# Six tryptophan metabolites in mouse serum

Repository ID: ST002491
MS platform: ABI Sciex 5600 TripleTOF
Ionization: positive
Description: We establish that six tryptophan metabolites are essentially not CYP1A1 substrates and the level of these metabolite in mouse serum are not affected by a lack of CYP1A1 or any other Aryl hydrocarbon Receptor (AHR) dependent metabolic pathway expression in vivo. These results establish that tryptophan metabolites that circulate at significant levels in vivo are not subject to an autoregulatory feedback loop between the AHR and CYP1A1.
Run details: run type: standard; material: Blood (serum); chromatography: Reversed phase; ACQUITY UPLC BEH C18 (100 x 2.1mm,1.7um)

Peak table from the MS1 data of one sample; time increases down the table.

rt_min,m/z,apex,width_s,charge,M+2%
14.57,383.3707,6.0e2,21,-,-
14.57,732.4826,5.8e2,40,-,-
14.57,273.1689,5.4e2,26,-,-
14.61,873.5448,1.1e3,48,-,-
14.61,702.5407,9.3e2,31,-,-
14.61,843.5820,7.7e2,19,-,-
14.61,824.6131,7.3e2,14,-,-
14.61,805.0543,6.7e2,45,-,-
14.61,421.7961,4.9e2,14,-,-
14.61,435.7693,4.6e2,10,-,-
14.65,718.5285,1.1e3,29,-,-
14.65,840.5275,8.9e2,14,-,-
14.65,838.6071,8.8e2,24,-,-
14.65,424.7730,8.1e2,26,-,-
14.65,864.5635,7.7e2,67,-,-
14.65,609.5225,7.3e2,38,-,-
14.65,819.0694,7.1e2,10,-,-
14.65,389.2517,7.1e2,29,-,-
14.65,934.5116,6.9e2,21,-,-
14.65,432.2784,6.6e2,17,-,-
14.65,652.4187,6.3e2,12,-,-
14.65,522.3553,6.0e2,31,-,-
14.65,811.0408,5.8e2,33,-,-
14.65,447.2697,4.8e2,21,-,-
14.65,437.7775,4.6e2,12,-,-
14.69,783.0921,8.6e2,14,-,-
14.69,751.6003,6.7e2,12,-,-
14.69,429.2847,6.4e2,24,-,-
14.69,963.5584,5.6e2,33,-,-
14.69,409.7547,5.0e2,40,-,-
14.69,444.2662,4.5e2,24,-,-
14.69,195.1016,3.7e2,17,-,-
14.73,867.5299,8.2e2,57,-,-
14.73,882.4911,6.1e2,29,-,-
14.73,700.5269,5.4e2,14,-,-
14.73,431.7555,4.9e2,12,-,-
14.73,99.9687,3.4e2,31,-,-
14.77,407.2552,7.2e2,31,-,-
14.77,887.5159,6.8e2,19,-,-
14.77,828.6007,6.7e2,45,-,-
14.77,676.4539,4.9e2,26,-,-
14.81,771.5709,9.2e2,31,-,-
14.81,788.5959,7.8e2,29,-,-
14.81,718.5763,7.3e2,21,-,-
14.81,809.0789,6.6e2,78,-,-
14.81,405.3301,4.7e2,19,-,-
14.81,217.1053,3.7e2,55,-,-
14.85,875.5787,1.1e3,40,-,-
14.85,816.0556,8.1e2,17,-,-
14.85,283.2632,7.5e2,50,-,-
14.85,914.5300,6.9e2,17,-,-
14.85,387.1642,5.4e2,26,-,-
14.89,868.5363,1.0e3,40,-,-
14.89,865.5213,8.3e2,31,-,-
14.89,682.4636,7.1e2,26,-,-
14.89,923.4972,6.8e2,21,-,-
14.93,906.5577,9.4e2,24,-,-
14.93,844.5837,7.2e2,40,-,-
14.93,770.5041,7.0e2,45,-,-
14.93,787.5459,4.3e2,19,-,-
14.97,754.5407,1.2e3,52,-,-
14.97,822.5923,1.2e3,19,-,-
14.97,849.5657,1.1e3,48,-,-
14.97,634.4063,7.7e2,40,-,-
14.97,447.3844,5.2e2,31,-,-
15.01,664.4192,1.2e3,21,-,-
15.01,898.5735,1.0e3,38,1,-
15.01,878.5921,8.0e2,17,-,-
15.01,831.9523,7.6e2,17,-,-
15.01,873.5626,7.3e2,14,-,-
15.01,908.5849,7.0e2,67,-,-
15.01,648.4272,6.9e2,29,-,-
15.01,502.3384,6.5e2,17,-,-
15.01,674.4370,6.4e2,17,-,-
15.01,845.5473,6.4e2,14,-,-
15.01,907.4980,6.4e2,12,-,-
15.05,436.2626,9.3e2,26,-,-
15.05,480.3344,7.7e2,45,-,-
15.05,437.7797,6.9e2,17,-,-
15.05,476.3073,6.8e2,31,-,-
15.05,821.0801,5.3e2,29,-,-
15.05,748.5784,4.9e2,21,-,-
15.05,434.2573,4.6e2,26,2,-
15.05,388.2543,3.6e2,17,-,-
15.09,831.0673,9.9e2,43,1,-
15.09,918.5465,6.5e2,12,-,-
15.09,416.2790,6.5e2,64,-,-
15.09,438.3789,6.4e2,59,-,-
15.09,818.0561,5.3e2,33,-,-
15.09,100.9561,4.6e2,83,-,-
15.09,850.0561,4.3e2,12,-,-
15.13,758.1587,9.2e2,21,-,-
15.13,327.2510,8.9e2,10,-,-
15.13,842.5209,7.2e2,62,-,-
15.13,860.5417,5.8e2,24,-,-
15.13,907.5704,5.1e2,55,-,-
15.13,273.1655,5.0e2,31,-,-
15.17,798.5322,9.9e2,38,-,-
15.17,839.5536,8.9e2,29,-,-
15.17,851.5587,8.5e2,36,-,-
